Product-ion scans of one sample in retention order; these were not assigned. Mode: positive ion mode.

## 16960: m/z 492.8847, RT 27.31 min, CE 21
Large, over 33%: [102.1276]
Small, up to 8%: [103.1310]

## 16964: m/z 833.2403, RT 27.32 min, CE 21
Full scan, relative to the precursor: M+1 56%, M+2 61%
Large, over 33%: [355.0695 747.4905 356.0700 357.0681 300.0619]
Medium, 8 to 33%: [561.7242 334.9764 163.2023]

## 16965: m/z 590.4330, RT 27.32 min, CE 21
Large, over 33%: [102.1278]
Medium, 8 to 33%: [436.0082 590.4295 209.9559 294.1342 379.1879 422.2126 104.9318 65.9239 160.8160]

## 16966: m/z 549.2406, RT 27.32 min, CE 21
Large, over 33%: [413.2669 122.1516 290.0413 150.1571 504.5191 144.9114 97.0794 98.9032]

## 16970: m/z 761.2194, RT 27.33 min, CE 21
Large, over 33%: [184.0732 761.2200]
Medium, 8 to 33%: [299.0623]
Small, up to 8%: [158.9641 505.1068 94.8637 300.0625 430.0323 299.0406 377.8041 141.0130 284.0467]

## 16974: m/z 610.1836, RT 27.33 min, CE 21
Large, over 33%: [610.1830 355.0701]
Medium, 8 to 33%: [221.0844 73.0468 299.0602 132.0871 285.0091]
Small, up to 8%: [277.0014 239.0946 162.9211 202.1820]

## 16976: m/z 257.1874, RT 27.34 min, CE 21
Large, over 33%: [257.1876]
Small, up to 8%: [195.0120 196.0051 130.1350 178.2116 130.9813 168.9869 228.1887 57.9145]

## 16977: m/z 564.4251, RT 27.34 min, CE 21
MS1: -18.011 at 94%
Large, over 33%: [440.5928 141.5063 87.8242 339.2790 92.9004 165.5088 174.3294 164.3288]

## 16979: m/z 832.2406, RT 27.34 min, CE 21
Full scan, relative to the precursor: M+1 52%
Large, over 33%: [832.2408 355.0701]
Medium, 8 to 33%: [299.0615 239.0948 413.2668 221.0844 281.0509 429.0868]
Small, up to 8%: [415.0369 149.0450 225.0440 234.8528 560.9844 228.1479 210.1273]

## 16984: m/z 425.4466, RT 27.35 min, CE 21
Large, over 33%: [158.9641]
Medium, 8 to 33%: [300.8061 308.2172 308.1910]

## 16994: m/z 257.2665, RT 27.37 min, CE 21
Large, over 33%: [257.2668]
Small, up to 8%: [203.0856 195.0128 196.0051 197.2116 134.8792]

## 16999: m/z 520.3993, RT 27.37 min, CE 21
Large, over 33%: [271.8817 133.8586 413.7278 173.8247 137.8543]

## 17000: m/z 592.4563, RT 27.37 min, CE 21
Large, over 33%: [429.9943 397.9718 271.8437 175.1756 139.8174 102.1277 70.9164 180.2029 181.1328]

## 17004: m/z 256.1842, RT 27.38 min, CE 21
Large, over 33%: [256.1841]
Small, up to 8%: [194.0092 88.0757 125.1073]

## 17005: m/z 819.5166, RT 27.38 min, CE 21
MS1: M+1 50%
Large, over 33%: [413.2674 430.9128 393.1558]
Medium, 8 to 33%: [729.6293 735.0845 615.1555 100.1117 241.2208 93.0366 343.3782 436.1080 88.9840]

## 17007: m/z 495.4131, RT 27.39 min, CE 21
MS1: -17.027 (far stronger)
Large, over 33%: [102.1277 103.1310]
Medium, 8 to 33%: [414.9253 328.8793 417.8601]

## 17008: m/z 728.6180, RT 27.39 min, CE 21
Large, over 33%: [338.3418 112.9423 103.9730 218.2785]

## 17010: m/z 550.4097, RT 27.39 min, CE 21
Large, over 33%: [80.9479 414.2704 63.9616 68.9905]

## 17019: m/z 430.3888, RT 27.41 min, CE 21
Large, over 33%: [158.9641 60.0807]
Medium, 8 to 33%: [430.3885 64.9772 311.2931 98.9843]
Small, up to 8%: [360.0294 359.0302 389.8365 181.1136 211.8977 361.0290 121.0884 114.0405]

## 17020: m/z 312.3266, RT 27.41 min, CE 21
Large, over 33%: [312.3261]
Small, up to 8%: [202.0898 207.1856 264.2880 162.0647 228.1746]

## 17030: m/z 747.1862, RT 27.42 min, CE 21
Large, over 33%: [413.2657 203.0853 184.0732]
Medium, 8 to 33%: [747.1837 511.3900 134.0599 394.3266 192.1724 679.1426 98.0250 248.9533]

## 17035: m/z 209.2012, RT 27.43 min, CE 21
Large, over 33%: [209.2011]
Medium, 8 to 33%: [149.0233]
Small, up to 8%: [167.0339]

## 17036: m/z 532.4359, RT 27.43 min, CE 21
Large, over 33%: [142.1226 413.2659]
Medium, 8 to 33%: [203.0715 135.1518 226.2792 102.1410 210.9434 100.1089]

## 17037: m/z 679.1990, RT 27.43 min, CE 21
Large, over 33%: [413.2663 679.1963]
Small, up to 8%: [101.8696 420.9167 395.8673 117.0491 78.9624 256.2925 227.1169]

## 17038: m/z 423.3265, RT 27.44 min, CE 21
Large, over 33%: [423.3253]
Small, up to 8%: [392.2872 107.0776 149.0237 178.1069]

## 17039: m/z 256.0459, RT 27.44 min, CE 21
Large, over 33%: [256.0461 194.0093]

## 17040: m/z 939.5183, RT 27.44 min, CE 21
Large, over 33%: [413.2663]
Medium, 8 to 33%: [202.0898 666.9124 398.0367 578.0067 641.3359]

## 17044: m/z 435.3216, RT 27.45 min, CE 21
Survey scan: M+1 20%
Large, over 33%: [203.0849 149.0233 391.2842]
Medium, 8 to 33%: [71.0856 61.0576 184.9081 85.9567 164.9298]

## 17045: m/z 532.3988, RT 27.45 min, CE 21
Large, over 33%: [142.1226]
Medium, 8 to 33%: [413.2662 189.7721 62.9384 61.0830 57.0166 78.9230 184.9489 215.1186]

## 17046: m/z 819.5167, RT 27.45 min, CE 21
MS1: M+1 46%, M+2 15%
Large, over 33%: [413.2666 158.9645]
Medium, 8 to 33%: [86.9663 148.8371 630.0768 450.6923 179.0234]

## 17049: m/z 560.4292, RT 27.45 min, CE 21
Large, over 33%: [158.9640 170.1539 413.2654]
Medium, 8 to 33%: [320.2589 102.1231 66.9387 91.8959]

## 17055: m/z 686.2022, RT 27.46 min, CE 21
Large, over 33%: [686.2014]
Medium, 8 to 33%: [431.0875 341.0182]
Small, up to 8%: [361.0250 359.0284 360.0301 574.6776 413.2644 329.2557 430.0857 78.0449 357.0729 73.0469]

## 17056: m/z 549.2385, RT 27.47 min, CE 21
Large, over 33%: [413.2666]
Medium, 8 to 33%: [412.9993 139.9442 299.0125 61.0840 74.9615]

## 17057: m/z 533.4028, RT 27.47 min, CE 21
Large, over 33%: [413.2660 203.0852 142.1228]
Medium, 8 to 33%: [77.9888 166.8135 406.8169 243.8810 198.8193 186.8008 438.1507 72.9589]

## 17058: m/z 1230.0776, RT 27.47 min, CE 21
Large, over 33%: [1186.0771 154.9411 160.1143 1170.0201]

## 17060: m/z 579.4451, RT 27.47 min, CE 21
Large, over 33%: [126.1685 153.8051 272.8229 143.8529 165.8926 436.8865 126.0459]

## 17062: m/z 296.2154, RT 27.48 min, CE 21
Large, over 33%: [296.2155 207.1855]
Medium, 8 to 33%: [125.1073]
Small, up to 8%: [203.0860]

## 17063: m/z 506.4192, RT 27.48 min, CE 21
Large, over 33%: [116.1069 116.1434]
Medium, 8 to 33%: [371.7949 332.9666 87.0134 123.8374]

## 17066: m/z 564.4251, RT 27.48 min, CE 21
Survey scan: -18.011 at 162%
Large, over 33%: [106.0243 538.4678 221.8398 154.1970 277.2933 551.8724 397.4083 169.0517 87.9035 178.9398 536.2422 382.9384 244.8445]

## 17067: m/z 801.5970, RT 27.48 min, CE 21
Large, over 33%: [413.2664 656.4436 371.0959 422.8561 411.2512 109.9322 96.8642 535.4590 563.3853 103.9967 556.9134 130.9264]

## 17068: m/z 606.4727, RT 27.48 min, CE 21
Large, over 33%: [389.8029 121.8876 220.1658 598.1942 246.8047 85.0016 411.0483 259.1610]

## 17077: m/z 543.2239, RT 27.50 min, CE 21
Large, over 33%: [413.2659 543.2233 335.1164]
Medium, 8 to 33%: [198.2263 230.8383 278.8170 295.8293]

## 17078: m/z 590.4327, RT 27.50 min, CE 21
Large, over 33%: [102.1277]
Medium, 8 to 33%: [590.4311]
Small, up to 8%: [325.9117 451.4698 113.9909 428.4785 555.4401 272.7368]

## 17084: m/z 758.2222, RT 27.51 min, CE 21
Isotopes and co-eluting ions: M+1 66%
Large, over 33%: [758.2217]
Medium, 8 to 33%: [299.0617 281.0517 415.0365 429.0884 355.0701 359.0282 184.0727 149.0448 503.1071]
Small, up to 8%: [341.0183 221.0844 239.0947 167.0555 470.0302 579.5823 395.7827 160.9825 507.7666 344.9773 474.4275 334.6597]

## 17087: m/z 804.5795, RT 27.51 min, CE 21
Large, over 33%: [413.2661 414.2695]
Small, up to 8%: [301.1413]

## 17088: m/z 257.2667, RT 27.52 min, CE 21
Large, over 33%: [257.2668]
Small, up to 8%: [195.0125 102.0912 251.7371 207.9534 74.9254]

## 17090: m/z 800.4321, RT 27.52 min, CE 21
Large, over 33%: [789.9861 674.7532 410.3125 100.8772 474.7089]

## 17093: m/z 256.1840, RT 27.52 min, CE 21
Large, over 33%: [256.1841]
Small, up to 8%: [194.0093]

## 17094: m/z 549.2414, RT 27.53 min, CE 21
Large, over 33%: [413.2652 549.2368]
Medium, 8 to 33%: [60.0808 145.9811 116.8894 249.1891]

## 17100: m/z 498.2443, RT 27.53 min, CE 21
Large, over 33%: [413.2665 202.0777]
Medium, 8 to 33%: [385.3387 99.1180 289.8279 296.8852]

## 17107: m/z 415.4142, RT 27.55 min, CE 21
Large, over 33%: [303.1468 202.0779 302.1445 119.0855]
Medium, 8 to 33%: [80.9479 190.0196 92.9249 105.0796 282.3369]

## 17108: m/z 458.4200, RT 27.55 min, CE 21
Large, over 33%: [202.0776 88.1121]
Medium, 8 to 33%: [408.8578 151.8607 98.9754 83.0679 370.2479]

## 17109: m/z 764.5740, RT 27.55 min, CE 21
Large, over 33%: [102.1277 202.0782 764.5682]
Medium, 8 to 33%: [413.2680 158.9640 704.9924]
Small, up to 8%: [89.9161 613.2020 172.7950]

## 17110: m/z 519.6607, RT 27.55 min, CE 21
Large, over 33%: [202.0777]
Medium, 8 to 33%: [128.1069 431.5019 129.1101 137.9543 245.7793 272.7054 316.1033 266.8271 286.2946 207.8128 371.3960]

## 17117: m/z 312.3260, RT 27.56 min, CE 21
Large, over 33%: [312.3260]
Small, up to 8%: [202.0773 61.0539 138.0429 167.9771 204.1673]

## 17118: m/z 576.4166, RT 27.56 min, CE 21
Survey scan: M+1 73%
Large, over 33%: [202.0780 88.1122]
Medium, 8 to 33%: [284.2641 567.5312 388.9607 243.7374 174.1014]

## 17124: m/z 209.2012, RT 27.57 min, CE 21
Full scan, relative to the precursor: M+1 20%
Large, over 33%: [209.2011]
Medium, 8 to 33%: [149.0233]
Small, up to 8%: [167.0338 202.0779]

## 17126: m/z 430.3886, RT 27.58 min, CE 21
Large, over 33%: [158.9641 60.0808]
Medium, 8 to 33%: [430.3869 202.0778 98.9842 64.9774]
Small, up to 8%: [76.9559 336.8653 272.8672 216.8721 188.2068 149.0683 107.9529]

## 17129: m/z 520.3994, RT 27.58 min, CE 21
Large, over 33%: [102.1276 151.1642 56.0740 56.9898 158.8484 136.8311 61.0460]

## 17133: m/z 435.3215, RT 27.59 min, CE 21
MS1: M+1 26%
Large, over 33%: [435.3221 213.0228 239.1742 190.9357 70.9342 236.8746 74.8946 316.3254]

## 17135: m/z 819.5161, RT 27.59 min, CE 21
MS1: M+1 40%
Large, over 33%: [429.2400 483.0157 297.0733 513.4406 95.0075 204.2443]

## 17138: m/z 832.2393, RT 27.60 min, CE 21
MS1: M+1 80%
Large, over 33%: [832.2394 355.0700]
Medium, 8 to 33%: [221.0843 299.0613 359.0276 413.2671 149.0450 281.0516]
Small, up to 8%: [239.0957 470.4930 668.1585 415.0348 283.8930 524.6426 533.9866 800.2886 255.2457 632.6701]

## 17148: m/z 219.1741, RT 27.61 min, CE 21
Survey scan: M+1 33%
Large, over 33%: [219.1743]
Small, up to 8%: [177.0910 61.0433 150.1703 208.0071]

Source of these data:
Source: Homo sapiens; human cytomegalovirus
MS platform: Thermo Orbitrap Exploris 240
Dose: 100 ug/mL
Strain: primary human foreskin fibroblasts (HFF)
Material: cultured primary fibroblast cells
Time: 72 hours post infection
Method: positive mode, reversed phase C18
Treatment: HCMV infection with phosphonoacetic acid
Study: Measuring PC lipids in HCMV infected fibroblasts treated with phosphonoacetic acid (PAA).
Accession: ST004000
